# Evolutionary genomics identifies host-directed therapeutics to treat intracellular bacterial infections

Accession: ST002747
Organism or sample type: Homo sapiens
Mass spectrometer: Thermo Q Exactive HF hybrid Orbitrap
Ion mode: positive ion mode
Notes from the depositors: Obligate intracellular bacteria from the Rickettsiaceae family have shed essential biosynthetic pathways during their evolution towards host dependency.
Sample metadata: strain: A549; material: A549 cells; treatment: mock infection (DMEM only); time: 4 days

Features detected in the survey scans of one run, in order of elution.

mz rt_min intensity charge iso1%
824.754 10.15 3.7e6 - -
1435.038 10.15 3.0e6 1 108
907.844 10.15 2.4e6 - -
349.205 10.15 1.0e6 - -
242.121 10.15 8.8e5 - -
526.432 10.15 8.1e5 - -
1483.048 10.15 7.9e5 - -
549.488 10.15 1.0e7 1 37
523.473 10.15 2.5e6 - -
847.216 10.15 1.1e6 1 67
304.175 10.15 7.7e5 - -
841.670 10.16 2.6e6 1 55
893.829 10.16 2.4e6 - -
822.073 10.16 1.4e6 1 72
961.806 10.16 1.4e6 - -
1504.018 10.16 8.6e5 - -
884.771 10.17 1.0e7 - -
547.472 10.17 6.7e6 1 44
301.795 10.17 6.3e6 - -
999.822 10.17 3.8e6 - -
863.786 10.17 2.3e6 - -
848.154 10.17 1.8e6 - -
610.541 10.17 1.4e6 - -
845.339 10.17 1.3e6 - -
1437.043 10.17 1.2e6 - -
819.391 10.17 1.1e6 - -
339.289 10.17 8.0e5 - -
229.210 10.17 7.6e5 - -
876.800 10.18 1.0e7 - -
575.504 10.18 9.1e6 1 45
1463.060 10.18 4.8e6 1 35
980.806 10.18 3.4e6 1 74
902.817 10.19 9.7e6 1 63
1444.026 10.19 1.5e6 - -
1467.011 10.19 1.4e6 - -
1078.933 10.19 9.3e5 - -
602.523 10.19 8.9e5 - -
355.288 10.20 9.6e5 - -
1462.057 10.20 8.7e6 - -
853.714 10.20 2.8e6 - -
959.746 10.20 8.6e5 - -
1051.913 10.21 1.7e6 1 70
846.326 10.21 1.1e6 - -
354.285 10.22 3.6e6 - -
867.685 10.22 2.9e6 1 57
1077.930 10.22 1.3e6 - -
1466.006 10.22 1.1e6 - -
885.773 10.23 6.7e6 - -
846.831 10.23 3.0e6 - -
601.519 10.23 1.8e6 - -
783.727 10.23 9.0e5 - -
480.281 10.23 8.1e5 - -
574.492 10.23 7.9e5 - -
872.870 10.23 1.9e6 1 64
1487.067 10.23 1.8e6 1 78
1025.895 10.23 7.9e5 - -
877.726 10.24 9.2e6 - -
1024.831 10.24 3.6e6 - -
301.786 10.24 2.1e6 - -
928.781 10.24 1.5e6 - -
526.432 10.24 1.0e6 - -
752.713 10.24 8.3e5 - -
573.488 10.25 2.1e6 - -
339.289 10.25 7.3e5 - -
872.289 10.26 1.0e6 - -
910.786 10.26 7.1e6 - -
878.725 10.26 4.5e6 1 35
929.835 10.26 4.1e6 - -
1025.837 10.26 1.8e6 - -
866.760 10.26 1.2e6 1 54
929.782 10.26 1.2e6 - -
901.726 10.27 2.0e6 - -
521.513 10.27 1.7e6 - -
893.700 10.27 1.7e6 1 60
847.194 10.27 1.0e6 - -
873.237 10.27 8.1e5 - -
811.749 10.27 7.7e5 - -
960.801 10.28 1.9e6 - -
1050.849 10.28 1.4e6 1 65
986.819 10.28 1.3e6 - -
570.458 10.28 7.3e5 - -
1425.045 10.29 6.6e6 1 39
1406.012 10.29 1.6e6 1 103
902.731 10.29 1.4e6 - -
578.523 10.29 1.2e6 - -
911.790 10.30 4.8e6 - -
782.724 10.30 1.4e6 - -
987.821 10.30 9.6e5 - -
424.363 10.30 9.5e5 - -
991.846 10.30 9.3e5 - -
369.352 10.30 9.2e5 - -
779.732 10.31 1.4e6 - -
230.950 10.31 1.2e6 - -
853.751 10.31 1.2e6 - -
230.943 10.31 1.1e6 - -
584.526 10.31 9.2e5 - -
1456.016 10.31 8.1e5 - -
964.823 10.31 2.3e6 - -
1454.008 10.31 1.6e6 - -
230.699 10.31 1.5e6 - -
989.829 10.31 1.5e6 - -
1005.868 10.31 1.1e6 - -
1427.992 10.31 1.1e6 1 120
1052.852 10.31 9.4e5 - -
927.742 10.32 6.1e6 1 63
301.795 10.32 2.9e6 - -
230.692 10.32 1.6e6 - -
852.748 10.32 1.4e6 - -
943.716 10.32 1.2e6 1 68
237.203 10.32 1.2e6 - -
237.454 10.32 9.4e5 - -
1032.896 10.33 7.5e6 - -
810.747 10.33 2.6e6 - -
1018.880 10.34 8.2e6 1 73
978.846 10.34 2.8e6 1 71
963.818 10.34 2.8e6 - -
1004.864 10.34 1.9e6 - -
1432.027 10.34 1.7e6 1 98
237.196 10.34 1.4e6 2 30
1455.013 10.34 1.2e6 - -
237.447 10.34 8.0e5 - -
313.143 10.34 7.6e5 - -
953.758 10.34 4.2e6 1 73
904.777 10.34 3.5e6 - -
778.729 10.34 2.7e6 - -
990.840 10.34 1.3e6 - -
969.732 10.34 1.1e6 1 83
1053.855 10.34 8.5e5 - -
874.233 10.34 7.5e5 - -
878.761 10.35 7.1e6 1 75
1458.042 10.35 5.2e6 1 75
1033.899 10.35 5.1e6 - -
603.535 10.35 3.8e6 1 42
301.790 10.35 3.4e6 - -
1482.032 10.35 1.7e6 1 46
752.565 10.35 9.5e5 - -
1044.896 10.35 8.3e5 - -
839.710 10.36 1.6e6 - -
905.780 10.37 2.0e6 - -
566.570 10.37 7.7e5 - -
956.807 10.38 8.0e6 1 68
930.792 10.38 3.9e6 1 69
1503.095 10.38 1.0e6 - -
589.519 10.38 8.8e5 - -
1045.900 10.38 7.8e5 - -
1480.021 10.39 3.3e6 1 98
804.744 10.39 2.9e6 1 66
1058.912 10.39 1.3e6 1 62
898.890 10.39 1.2e6 - -
873.874 10.39 1.1e6 - -
840.714 10.39 8.1e5 - -
1501.084 10.40 2.3e6 - -
928.831 10.40 4.6e6 - -
941.833 10.40 1.1e6 - -
985.891 10.40 1.0e6 - -
488.406 10.40 1.0e6 - -
899.686 10.40 8.2e5 - -
969.868 10.41 8.3e6 - -
945.726 10.41 7.3e5 - -
1502.091 10.42 2.1e6 - -
936.801 10.43 7.3e6 1 67
865.726 10.43 2.2e6 1 56
224.692 10.43 1.6e6 2 28
919.716 10.43 1.5e6 1 69
509.493 10.43 1.4e6 1 36
224.943 10.43 1.1e6 - -
224.950 10.43 1.0e6 - -
903.742 10.44 9.0e6 1 59
1009.899 10.44 4.8e6 - -
954.847 10.44 4.0e6 1 53
224.699 10.44 1.6e6 2 23
860.730 10.44 1.2e6 - -
966.833 10.44 1.0e6 - -
859.716 10.45 1.7e6 - -
938.857 10.45 1.5e6 1 65
742.650 10.46 2.1e6 1 65
857.773 10.46 1.4e6 - -
609.525 10.46 8.1e5 - -
1008.895 10.46 6.1e6 - -
891.741 10.46 1.5e6 1 52
990.886 10.46 1.0e6 - -
979.773 10.46 8.3e5 - -
929.758 10.47 5.3e6 1 62
964.871 10.47 3.6e6 1 67
535.509 10.47 2.7e6 1 46
548.504 10.47 2.2e6 - -
911.745 10.47 1.3e6 1 87
1022.902 10.47 1.0e6 - -
652.672 10.47 8.4e5 - -
1464.072 10.47 8.3e5 1 83
1000.833 10.48 8.1e6 1 78
994.880 10.48 7.7e6 1 59
885.731 10.48 4.8e6 1 59
982.822 10.48 3.5e6 1 79
1010.902 10.48 1.9e6 - -
716.634 10.48 1.8e6 1 43
828.746 10.48 1.7e6 - -
1028.853 10.48 1.4e6 1 46
231.196 10.48 1.2e6 - -
231.203 10.48 9.3e5 - -
1237.156 10.48 9.1e5 - -
801.694 10.48 8.8e5 - -
369.352 10.48 7.0e6 1 36
913.891 10.48 5.3e6 1 79
231.447 10.48 7.5e5 - -
866.817 10.49 3.9e6 - -
792.745 10.49 7.7e5 - -
858.833 10.49 7.6e5 - -
899.875 10.50 7.2e6 1 65
570.547 10.50 1.4e6 - -
894.792 10.50 8.0e5 - -
1263.172 10.50 1.9e6 1 108
766.581 10.50 1.2e6 - -
885.860 10.50 1.2e6 - -
843.686 10.50 1.1e6 - -
304.175 10.50 7.8e5 - -
827.710 10.51 8.8e6 1 57
879.818 10.51 4.8e6 1 81
962.816 10.51 3.7e6 - -
956.807 10.51 3.7e6 1 72
867.822 10.51 2.6e6 - -
1021.899 10.51 2.1e6 - -
666.620 10.51 9.6e5 - -
828.790 10.52 3.8e6 - -
848.343 10.52 1.8e6 - -
1490.088 10.52 1.1e6 - -
552.507 10.53 1.3e6 - -
229.709 10.53 9.6e5 - -
908.855 10.53 6.0e6 1 32
523.472 10.53 5.3e6 1 45
823.849 10.53 1.8e6 - -
847.349 10.53 1.6e6 - -
823.182 10.53 1.0e6 - -
822.311 10.53 9.8e5 - -
905.835 10.54 8.6e6 - -
865.797 10.54 2.6e6 - -
895.844 10.54 2.3e6 - -
391.284 10.54 1.6e6 - -
233.212 10.54 8.0e5 - -
838.776 10.54 7.5e5 - -
258.098 10.55 1.1e6 - -
301.792 10.55 6.9e6 - -
848.304 10.55 2.4e6 3 97
300.145 10.55 1.9e6 - -
849.308 10.55 1.6e6 - -
870.705 10.55 1.4e6 - -
393.231 10.55 9.0e5 - -
1026.844 10.56 2.0e6 1 81
849.678 10.57 3.7e6 - -
482.406 10.57 9.4e5 - -
301.796 10.57 5.6e6 - -
348.202 10.57 4.3e6 - -
935.876 10.57 3.7e6 - -
869.700 10.57 2.8e6 - -
913.805 10.58 1.0e7 - -
849.213 10.58 2.7e6 - -
875.249 10.58 2.6e6 - -
577.519 10.59 9.7e6 1 52
895.715 10.59 2.8e6 - -
339.290 10.59 1.5e6 - -
603.535 10.60 6.6e6 - -
876.253 10.60 3.1e6 - -
1046.912 10.60 2.0e6 1 69
931.851 10.60 9.3e6 - -
551.503 10.60 3.3e6 - -
228.105 10.60 1.8e6 - -
831.762 10.60 1.7e6 - -
537.536 10.60 1.6e6 - -
1053.931 10.60 1.2e6 - -
236.212 10.60 9.2e5 - -
880.740 10.62 7.3e6 - -
874.300 10.62 3.0e6 - -
873.297 10.62 1.8e6 - -
877.261 10.62 1.7e6 - -
304.175 10.62 1.4e6 - -
604.539 10.62 3.4e6 1 27
982.823 10.63 3.4e6 1 71
830.760 10.63 3.1e6 - -
811.758 10.63 1.5e6 - -
961.891 10.64 3.1e6 - -
601.520 10.64 2.6e6 1 57
868.777 10.64 1.5e6 - -
349.205 10.64 9.6e5 - -
482.406 10.65 9.0e5 - -
766.583 10.65 7.5e5 - -
810.756 10.65 2.9e6 - -
225.203 10.65 2.6e6 2 31
966.885 10.65 1.2e6 - -
611.543 10.65 1.1e6 - -
664.587 10.65 1.0e6 - -
901.316 10.65 9.3e5 - -
225.454 10.66 1.7e6 - -
1451.068 10.66 1.5e6 1 88
805.749 10.66 1.3e6 - -
438.379 10.66 1.2e6 - -
1476.071 10.66 9.9e5 - -
988.834 10.66 9.5e5 - -
393.231 10.66 9.3e5 - -
225.196 10.67 4.0e6 - -
881.744 10.67 2.6e6 - -
896.718 10.67 2.1e6 - -
1478.085 10.67 1.5e6 - -
629.550 10.67 8.6e5 - -
906.755 10.68 4.6e6 - -
225.447 10.68 2.4e6 - -
920.807 10.68 1.5e6 - -
869.780 10.68 1.4e6 - -
938.816 10.68 8.2e6 - -
958.823 10.68 5.7e6 - -
894.792 10.68 4.4e6 1 61
754.729 10.68 1.4e6 1 45
922.735 10.68 1.3e6 - -
612.556 10.69 1.4e6 - -
957.814 10.69 1.1e6 - -
369.352 10.70 1.3e6 - -
956.861 10.70 5.0e6 - -
959.826 10.70 4.4e6 - -
921.812 10.70 1.3e6 - -
901.291 10.70 1.1e6 - -
939.821 10.71 5.6e6 - -
964.831 10.71 4.8e6 - -
955.776 10.71 2.4e6 1 62
509.493 10.71 1.7e6 - -
1477.083 10.71 1.6e6 - -
864.837 10.71 1.2e6 1 58
1503.100 10.71 1.1e6 1 102
922.870 10.71 8.0e5 - -
933.810 10.72 6.2e6 - -
838.777 10.72 6.0e6 1 26
1034.911 10.72 2.7e6 1 77
841.726 10.72 1.4e6 - -
881.783 10.73 6.6e6 - -
1020.896 10.73 2.9e6 - -
301.787 10.73 2.8e6 - -
1060.927 10.73 1.8e6 - -
876.837 10.73 3.1e6 - -
850.821 10.73 1.6e6 1 64
809.771 10.73 1.2e6 - -
766.581 10.73 1.0e6 - -
563.504 10.73 9.7e5 1 49
932.807 10.74 8.0e6 - -
981.790 10.74 1.3e6 - -
880.781 10.75 9.1e6 - -
1029.867 10.75 3.0e6 - -
1061.930 10.75 1.2e6 - -
1003.852 10.75 5.9e6 - -
835.788 10.75 1.4e6 - -
681.484 10.75 1.1e6 - -
510.497 10.75 9.9e5 - -
649.519 10.75 8.8e5 - -
535.509 10.76 6.3e6 1 40
789.734 10.76 1.3e6 1 68
911.745 10.76 9.9e5 - -
662.572 10.76 9.1e5 1 58
842.728 10.76 7.7e5 - -
1028.864 10.77 3.8e6 - -
561.525 10.77 3.7e6 1 43
902.850 10.77 2.3e6 1 59
877.843 10.77 2.1e6 1 40
990.844 10.77 2.1e6 1 82
547.473 10.77 1.4e6 1 36
1011.858 10.77 1.3e6 - -
1002.848 10.78 8.8e6 - -
893.757 10.78 2.6e6 - -
921.731 10.78 1.7e6 - -
589.520 10.78 1.1e6 - -
666.687 10.78 1.0e6 - -
222.197 10.78 7.2e5 - -
867.742 10.78 3.3e6 1 53
965.835 10.78 3.3e6 - -
890.855 10.78 2.4e6 1 85
811.715 10.78 1.9e6 1 59
837.731 10.78 1.4e6 1 74
982.792 10.78 1.0e6 - -
871.795 10.78 8.5e5 - -
984.838 10.79 3.2e6 1 86
478.390 10.79 9.5e5 - -
231.700 10.80 2.2e6 2 25
815.749 10.80 1.2e6 1 57
613.559 10.80 7.7e5 - -
502.293 10.80 7.6e5 - -
931.773 10.80 8.2e6 - -
916.872 10.80 2.4e6 1 62
900.907 10.80 1.8e6 - -
231.707 10.80 1.6e6 - -
927.930 10.80 1.2e6 - -
933.775 10.80 1.1e6 - -
231.958 10.80 1.1e6 - -
1011.915 10.81 8.9e6 1 38
1037.931 10.81 4.2e6 1 40
870.792 10.81 1.0e6 - -
997.899 10.82 8.9e6 - -
906.756 10.82 3.6e6 - -
983.883 10.82 2.3e6 - -
894.757 10.82 1.6e6 - -
231.951 10.82 1.4e6 - -
969.863 10.82 1.0e6 - -
1023.915 10.83 4.4e6 - -
947.745 10.83 1.4e6 1 60
897.810 10.83 1.4e6 - -
